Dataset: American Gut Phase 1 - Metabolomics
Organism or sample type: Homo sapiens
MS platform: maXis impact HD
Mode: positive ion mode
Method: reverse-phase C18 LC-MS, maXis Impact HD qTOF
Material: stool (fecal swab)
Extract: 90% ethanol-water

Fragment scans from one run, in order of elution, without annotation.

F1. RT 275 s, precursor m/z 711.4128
mz,intensity
87.0415,7
133.0853,4
157.0827,5
173.1137,6
177.1106,5
253.1323,22
265.1638,5
281.1271,23
282.1339,5
305.1468,5
307.1453,5
350.1697,6
387.2127,8
456.1991,5
467.2241,7
512.2289,7
656.7494,5
708.3785,10
709.3655,5
709.4083,8
709.4775,6
711.4169,100

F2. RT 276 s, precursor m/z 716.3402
mz,intensity
86.0956,20
143.1064,17
159.1137,12
175.1066,14
185.0729,24
187.1093,11
221.1407,12
253.1337,21
281.1267,100
282.1284,26
299.1197,12
368.1600,12
448.4724,12
484.2663,12
488.3484,11
512.2483,59
513.2607,18
565.2860,10
574.1805,12
670.3244,12
707.2809,12
716.3439,46

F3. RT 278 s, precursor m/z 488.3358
mz,intensity
119.0825,3
123.0794,3
133.0865,4
161.1301,12
162.1359,3
177.1250,2
179.1255,3
197.1020,3
271.2027,26
272.2076,6
381.2758,7
392.3032,3
399.2863,3
410.3052,17
411.3037,6
428.3162,53
429.3174,13
430.3266,3
470.3232,11
471.3273,4
486.3170,4
488.3362,100

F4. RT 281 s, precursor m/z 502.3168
mz,intensity
102.0651,9
112.0829,8
117.0913,8
161.1291,25
179.0726,16
185.1294,12
221.1511,8
256.1469,8
258.0970,8
271.2021,24
272.2101,9
279.1512,8
302.1659,8
352.1661,8
439.3250,15
442.2894,22
443.2956,12
449.3046,11
490.7770,10
499.2859,8
500.3086,15
502.3143,100

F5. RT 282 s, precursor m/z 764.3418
mz,intensity
89.0590,14
185.0693,17
223.0836,10
225.0653,40
241.0942,33
249.1240,10
251.0814,68
252.0820,11
269.0902,100
270.0962,14
383.2198,15
398.1519,19
405.1975,15
416.1656,11
417.1510,13
515.2272,36
516.2349,14
532.2596,16
560.2498,80
561.2473,25
746.3383,10
764.3514,43

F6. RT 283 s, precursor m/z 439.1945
mz,intensity
81.0364,4
119.0741,4
121.0976,3
127.0737,3
157.1085,4
179.1391,6
196.1440,4
228.1693,4
232.9774,3
243.1905,3
245.0033,5
252.1371,3
297.2290,3
319.1528,6
349.1771,4
370.6664,4
371.2251,5
379.1681,11
435.1994,7
437.2416,4
437.3071,5
439.1933,100

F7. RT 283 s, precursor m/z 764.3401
mz,intensity
173.0947,10
185.0755,17
225.0636,71
241.0958,23
251.0794,36
269.0909,100
367.2224,13
383.2281,27
385.2401,10
399.1448,11
416.1558,10
417.1475,21
515.2268,29
550.8519,10
560.2502,56
561.2596,36
573.2532,11
723.0176,11
746.3395,28
747.3426,11
761.9716,14
764.3337,32

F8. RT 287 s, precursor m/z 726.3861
mz,intensity
150.0865,8
212.1244,8
263.1133,7
267.1113,9
309.1242,10
325.1567,10
342.1549,11
343.1685,30
349.2094,8
416.1957,13
476.2146,10
541.2781,20
542.2859,9
565.2752,7
584.2961,16
592.3134,9
601.2939,15
602.3010,7
669.3185,7
675.2542,9
708.3761,7
726.3818,100

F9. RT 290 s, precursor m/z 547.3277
mz,intensity
89.0583,8
118.0883,6
133.0598,6
168.1053,6
197.1032,8
211.1213,7
235.0986,8
240.1238,6
255.1484,26
256.1440,9
300.9777,6
327.0457,6
337.2006,9
421.2368,7
422.2467,67
423.2448,15
424.2524,8
436.1426,9
451.2788,6
544.2854,6
545.3328,21
547.3287,100

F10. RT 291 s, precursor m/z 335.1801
mz,intensity
84.0793,6
110.0697,9
121.0656,7
121.1020,9
135.1189,9
171.1393,6
183.1139,15
183.1390,6
193.0895,6
227.1966,6
229.1127,8
236.9032,7
243.1566,6
279.1412,6
290.8876,7
294.1820,8
298.3452,6
303.1658,8
317.1823,7
333.1704,6
333.2758,6
335.1812,100

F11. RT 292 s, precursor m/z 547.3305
mz,intensity
123.1172,7
131.0857,7
136.1142,8
171.0387,7
215.1283,8
221.1422,8
225.1009,8
255.1472,51
271.1420,12
319.1710,10
334.1901,18
350.2157,9
389.1827,7
420.2289,11
422.2425,100
423.2524,13
424.2425,9
529.3232,9
539.3399,8
544.3221,11
545.3204,40
547.3254,97

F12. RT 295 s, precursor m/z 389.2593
mz,intensity
97.0639,10
109.0634,13
121.0638,4
123.0792,5
133.0994,4
145.0994,6
159.1157,4
185.1300,4
197.1312,5
199.1460,5
227.1415,5
293.1895,4
323.2365,35
324.2400,8
333.2190,7
351.2302,22
352.2340,4
369.2411,100
370.2450,26
371.2500,5
387.2517,61
389.2604,5

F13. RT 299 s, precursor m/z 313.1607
mz,intensity
87.0260,7
94.9421,9
97.0624,6
109.0978,6
125.0168,8
149.1282,6
153.1317,8
162.1288,6
163.1091,6
171.1176,7
209.1192,14
237.1096,12
238.1123,6
241.1811,7
249.2108,7
251.1413,6
255.1227,11
257.0716,8
275.1964,12
289.1347,6
293.2032,9
313.1602,100

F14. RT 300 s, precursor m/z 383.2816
mz,intensity
171.1372,100
172.1407,15
365.2493,9

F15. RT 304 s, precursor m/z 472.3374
mz,intensity
171.1367,100
172.1395,10
453.3058,16
454.3102,3
470.3320,10

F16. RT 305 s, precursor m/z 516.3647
mz,intensity
89.0586,3
133.0844,6
171.1366,100
172.1403,12
497.3308,21
498.3361,6
514.3582,26

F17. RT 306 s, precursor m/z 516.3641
mz,intensity
89.0589,4
133.0849,4
171.1368,100
172.1400,12
497.3318,20
498.3352,4
514.3580,24

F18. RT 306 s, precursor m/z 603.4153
mz,intensity
89.0588,6
133.0840,6
171.1367,100
172.1406,10
585.3835,14
586.3887,5
603.4149,15

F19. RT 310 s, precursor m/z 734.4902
mz,intensity
89.0585,7
133.0840,6
171.1363,77
172.1389,6
177.1107,3
343.2250,3
717.4639,11
718.4688,4
734.4897,100

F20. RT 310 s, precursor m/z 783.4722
mz,intensity
89.0554,1
133.0839,1
171.1373,5
172.1384,3
325.2507,1
357.2773,1
371.2539,1
373.2755,1
389.2659,2
390.2752,1
391.2820,1
639.3582,1
762.4877,1
763.4851,1
779.5247,6
780.5173,4
781.3198,1
781.5274,2
783.4727,100

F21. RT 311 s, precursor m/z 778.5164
mz,intensity
89.0582,11
133.0840,10
171.1364,100
172.1402,9
371.2569,5
761.4792,4
778.5147,58

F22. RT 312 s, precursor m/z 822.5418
mz,intensity
89.0590,4
117.0901,5
133.0853,12
171.1364,100
172.1431,5
177.1102,11
429.2445,3
805.5048,7
806.5363,4
819.5074,5
822.5458,74

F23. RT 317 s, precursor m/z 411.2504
mz,intensity
107.0816,3
119.0829,14
125.0986,2
135.0742,3
149.1271,2
189.1657,2
233.1655,2
241.1587,2
289.1752,3
291.1567,5
307.1641,2
308.1354,2
349.1707,2
349.2021,3
350.2093,3
351.1764,9
352.1801,4
387.2410,2
395.3279,2
406.1651,1
409.2192,29
411.2501,100

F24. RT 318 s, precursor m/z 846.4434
mz,intensity
119.0843,75
120.0870,4
129.0532,6
135.0789,26
147.0626,4
281.1373,14
415.2108,100
416.2157,32
417.2148,3
432.2371,30
433.2411,8
437.1929,25
438.1936,4

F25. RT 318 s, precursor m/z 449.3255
mz,intensity
79.0536,4
95.0837,4
125.0920,12
129.0711,5
145.0974,4
167.0849,4
171.1168,9
183.1177,14
189.1604,11
197.1300,5
211.1512,7
251.1725,9
269.1882,22
287.1979,100
288.2059,15
299.2370,5
305.2090,29
311.0141,5
371.2722,4
415.3119,6
444.1562,9
449.3264,81

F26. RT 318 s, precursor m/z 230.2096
mz,intensity
124.1226,11
148.0857,8
171.0288,6
173.0305,5
184.2041,15
202.2170,33
203.2153,12
212.2003,6
230.2085,100

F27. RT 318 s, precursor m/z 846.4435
mz,intensity
119.0844,36
120.0878,5
129.0541,4
135.0791,16
147.0646,3
281.1366,11
415.2107,100
416.2144,25
417.2177,5
432.2383,32
433.2387,9
437.1917,20

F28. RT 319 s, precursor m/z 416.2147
mz,intensity
119.0843,100
120.0872,12
135.0792,13

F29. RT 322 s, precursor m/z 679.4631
mz,intensity
89.0518,3
124.0868,2
131.0689,2
131.0867,2
133.1076,3
177.1165,2
199.1550,3
229.1229,3
256.1584,2
265.1452,3
269.2189,3
356.1510,2
358.1492,2
458.2391,3
472.6692,3
610.8774,3
618.3132,2
644.9745,3
676.4919,2
677.3599,2
677.4166,4
679.4620,100

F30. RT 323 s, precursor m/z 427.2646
mz,intensity
98.9815,4
173.0166,3
216.0611,5
254.2460,10
285.2408,100
286.2440,19
365.2083,12
366.2129,4
408.2498,18
409.2463,4
427.2707,8

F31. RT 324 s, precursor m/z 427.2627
mz,intensity
81.0665,4
133.0981,4
143.0163,4
173.0195,6
187.1482,4
211.2022,5
229.2335,4
247.2257,4
254.2440,10
263.0988,4
285.2400,100
286.2452,38
298.7594,4
315.2375,4
323.2425,4
331.2325,5
365.2049,7
393.2742,4
408.2490,14
409.2556,9
411.3279,5
425.2427,5

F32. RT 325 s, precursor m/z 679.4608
mz,intensity
89.0605,3
123.1158,2
133.0856,3
183.1169,2
216.1326,2
229.1716,2
243.2094,2
333.2134,3
336.1566,2
339.2607,4
354.1789,2
357.1382,2
358.1484,2
437.2581,2
447.3063,3
503.8051,2
557.2849,2
608.2081,2
623.2915,2
636.4494,2
677.2803,2
679.4638,100

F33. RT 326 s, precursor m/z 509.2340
mz,intensity
95.0855,9
133.0845,7
144.0825,8
167.0955,8
189.0948,7
189.1636,7
191.1422,7
195.1334,12
210.9763,7
233.1872,9
249.1715,12
276.2939,8
319.1802,8
323.2428,7
329.1674,7
335.2569,8
367.1887,7
437.2556,11
449.2138,13
451.2296,10
490.1512,8
509.2368,100

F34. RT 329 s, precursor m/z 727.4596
mz,intensity
335.2193,4
357.2740,8
358.2803,7
415.2803,100
416.2842,32
417.2842,6
433.2889,10
724.3154,4
725.3375,8
727.4615,3

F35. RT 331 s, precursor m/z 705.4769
mz,intensity
135.1152,3
147.1150,3
149.1335,5
195.1403,3
215.1791,4
225.1580,7
229.1954,3
235.1691,3
247.1686,6
261.1865,4
275.2018,5
337.2522,5
339.2666,6
345.2101,4
355.2605,12
356.2647,5
357.2784,100
358.2792,21
373.2703,16
374.2781,7
375.2841,7

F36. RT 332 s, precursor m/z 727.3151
mz,intensity
117.0718,7
121.0974,5
167.1054,6
169.1006,10
197.1301,5
225.1611,16
371.1577,7
413.2654,23
414.2661,17
415.2839,48
416.2854,13
428.2124,5
433.2962,7
488.2276,6
605.2917,5
607.2765,11
665.2944,5
667.2986,14
668.3003,10
669.3010,9
725.3434,39
727.3155,100

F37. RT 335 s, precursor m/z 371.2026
mz,intensity
94.0303,3
121.1013,3
133.0843,4
133.1001,3
145.0994,7
147.0790,5
175.1473,4
177.0195,4
191.1775,4
217.0993,4
223.1100,3
231.1083,7
233.0997,5
233.7378,4
251.2009,3
258.9896,3
269.0412,4
277.1672,4
295.2262,4
347.2106,5
355.0472,5
371.2011,100

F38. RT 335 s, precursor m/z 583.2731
mz,intensity
79.0520,4
95.0851,7
119.0814,4
145.0984,5
171.1366,13
201.1655,7
259.2015,7
261.1854,10
341.2069,4
401.2322,11
402.2394,7
403.2037,8
461.2474,8
463.2319,11
464.2281,4
521.2308,5
521.2749,13
522.2704,12
523.2510,29
524.2545,7
581.2940,85
583.2720,100

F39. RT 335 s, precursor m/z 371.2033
mz,intensity
116.0631,3
121.1047,3
139.1098,2
147.0798,16
157.0790,3
177.1109,2
224.8795,3
249.1824,4
259.0416,4
271.0698,3
293.2079,3
310.1597,3
310.1993,3
327.1890,3
331.1629,3
339.0028,6
346.2162,6
353.3042,3
355.1507,4
369.2632,6
369.3555,3
371.2044,100

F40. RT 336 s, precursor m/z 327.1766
mz,intensity
81.0706,36
97.0615,55
105.0658,45
117.0690,40
120.0792,52
124.1179,57
125.0253,55
133.0782,41
133.0962,41
152.1302,43
159.1165,55
160.1201,52
163.1556,83
171.0056,38
185.0252,100
207.1736,38
213.0662,36
251.1816,45
284.2944,48
299.8419,74
307.1870,59
325.2469,48

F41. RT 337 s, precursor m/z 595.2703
mz,intensity
101.0971,6
105.0639,6
133.0656,5
133.0849,16
179.1148,6
183.1771,7
233.1667,8
350.1765,6
355.1928,6
415.2050,15
416.2002,7
417.2228,10
432.7373,6
475.2364,15
476.2357,12
515.2712,10
517.3167,6
525.3025,12
535.2482,12
592.3921,7
593.2722,7
595.2753,100

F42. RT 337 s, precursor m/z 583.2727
mz,intensity
95.0838,4
145.1011,11
146.1064,4
171.1376,5
201.1640,11
343.1904,7
401.2332,7
403.2068,9
461.2511,9
463.2273,4
463.2659,6
521.2704,14
522.2709,6
523.2516,17
524.2759,8
525.2862,4
544.3751,5
558.0126,4
562.3755,4
580.2817,4
581.2930,80
583.2732,100

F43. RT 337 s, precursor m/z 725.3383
mz,intensity
87.0422,8
124.0829,8
131.0698,12
169.0973,9
177.1092,12
225.2534,8
285.1808,13
387.1309,10
425.2206,12
485.2391,10
505.2970,8
517.2554,9
546.2725,11
547.2637,11
605.2722,8
605.3044,12
665.2527,12
665.3229,32
666.3122,13
721.4277,12
723.3342,9
725.3349,100

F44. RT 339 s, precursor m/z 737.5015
mz,intensity
155.0842,2
155.1301,2
171.1158,2
177.1054,2
289.2578,2
299.2541,3
440.2733,4
481.3349,2
501.2291,3
539.3472,2
559.2476,3
679.3538,2
682.3511,2
699.3004,3
700.6456,2
719.3947,2
733.5488,3
734.0977,2
734.3826,2
734.5558,4
735.4934,3
737.5031,100

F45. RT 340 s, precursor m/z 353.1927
mz,intensity
81.0681,1
85.1038,1
95.0831,5
109.0981,2
151.1476,3
157.0978,1
217.1650,1
263.1381,1
271.1912,1
291.1862,2
292.1942,2
293.1717,11
294.1722,2
295.1657,1
313.1834,1
314.1832,1
328.0720,1
331.1881,1
332.2694,1
333.2665,1
351.2116,5
353.1931,100

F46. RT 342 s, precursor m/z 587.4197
mz,intensity
89.0590,4
133.0848,6
199.1681,100
200.1712,13
569.3901,24
570.3931,7
587.4193,20

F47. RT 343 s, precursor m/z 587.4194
mz,intensity
89.0586,3
133.0850,5
199.1681,100
200.1716,13
569.3902,16
570.3945,5
587.4195,15

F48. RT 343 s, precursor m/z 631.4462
mz,intensity
89.0585,5
133.0844,7
199.1679,100
200.1711,12
613.4147,13
614.4208,5
631.4459,17

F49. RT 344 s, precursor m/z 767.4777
mz,intensity
89.0576,1
133.0846,1
199.1691,6
200.1720,3
201.1764,1
595.3265,1
746.5247,1
763.5273,3
764.5293,4
765.5435,1
767.4782,100

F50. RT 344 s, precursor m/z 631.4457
mz,intensity
89.0585,6
133.0837,5
199.1681,100
200.1718,13
613.4164,15
614.4222,5
631.4467,17

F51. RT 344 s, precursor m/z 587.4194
mz,intensity
89.0586,4
133.0850,6
199.1684,100
200.1715,14
569.3889,13
587.4189,11

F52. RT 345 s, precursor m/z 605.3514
mz,intensity
89.0608,3
133.0846,2
163.0371,2
178.0767,2
199.1668,2
200.1708,3
207.0632,4
227.1975,2
237.0671,2
277.0856,2
359.0674,2
375.1981,2
385.0946,2
398.2021,2
409.2975,3
429.1182,4
547.3434,8
548.3539,4
577.1387,2
591.1505,2
602.3841,2
605.3513,100

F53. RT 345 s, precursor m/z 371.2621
mz,intensity
121.0636,100
122.0668,6
135.0798,4
147.0786,17
149.1348,3
159.0804,3
161.0956,15
161.1294,4
162.0988,4
173.0926,5
201.1608,5
219.1733,6
237.1834,5
249.1853,5
335.2339,14
353.2448,21
354.2495,4
371.2567,22

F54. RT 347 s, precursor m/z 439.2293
mz,intensity
79.0549,4
95.0836,7
107.0865,3
109.0962,2
117.0737,2
119.0826,2
121.0988,7
135.1138,2
149.1325,2
171.1422,3
177.1623,8
189.1609,3
199.1668,4
259.1639,2
317.2070,7
319.1885,21
338.8842,2
379.2057,22
398.7092,2
437.2076,3
437.2491,19
439.2298,100

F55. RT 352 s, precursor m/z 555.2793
mz,intensity
131.0837,7
133.0587,4
133.0826,11
133.1009,9
143.1097,5
159.1177,5
171.0591,5
177.1292,9
237.1632,5
374.2459,5
375.2119,9
379.1900,6
394.3164,6
435.2309,7
473.3705,5
495.2600,14
496.2585,9
512.3235,6
537.3990,6
538.1972,6
553.2972,6
555.2781,100

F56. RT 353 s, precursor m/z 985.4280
mz,intensity
171.1129,8
234.1356,5
304.2198,6
357.2093,6
363.2289,5
385.1750,5
451.2248,5
454.2904,6
545.3235,5
565.2791,6
625.3336,7
684.3422,6
745.3589,6
865.4062,12
904.4494,6
924.4432,7
925.3853,9
926.3965,7
981.4258,9
982.4610,5
983.4440,33
985.4286,100

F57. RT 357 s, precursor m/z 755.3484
mz,intensity
141.0666,5
143.0824,4
171.1372,6
215.1303,4
253.1912,8
254.1975,6
395.2165,3
456.2429,3
515.2592,4
575.2789,3
635.3032,6
693.3511,10
695.3270,17
696.3279,5
752.3925,3
753.3702,21
753.4979,100
755.3479,64

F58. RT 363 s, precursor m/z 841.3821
mz,intensity
145.0983,4
185.1339,5
279.2091,10
339.2865,8
373.2825,3
419.2537,4
441.2302,4
459.2508,10
502.2905,28
503.2960,4
541.2837,4
599.3218,4
601.2985,4
661.3192,10
719.3680,5
721.3464,7
779.3781,9
781.3587,17
782.3613,9
838.4314,4
839.4136,36
841.3851,100

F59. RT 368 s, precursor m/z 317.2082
mz,intensity
125.1282,3
138.0976,6
145.0839,4
147.0794,3
168.1395,4
177.1024,3
183.1324,3
191.1067,3
226.1599,4
254.2416,8
257.0835,3
259.1951,3
265.0902,5
265.1684,11
265.9217,5
269.2135,3
282.2815,4
300.1199,3
305.1496,3
306.1882,7
315.2336,5
317.2086,100

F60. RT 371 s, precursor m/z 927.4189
mz,intensity
85.0992,7
133.0842,8
177.1141,6
189.1633,7
215.1829,6
291.2299,10
305.2268,10
365.2405,7
366.2468,10
425.2794,6
567.2883,8
747.3591,6
748.3519,7
807.3777,17
867.4020,19
868.4044,14
869.4352,7
923.0789,16
923.5701,17
925.4401,40
925.5667,35
927.4227,100
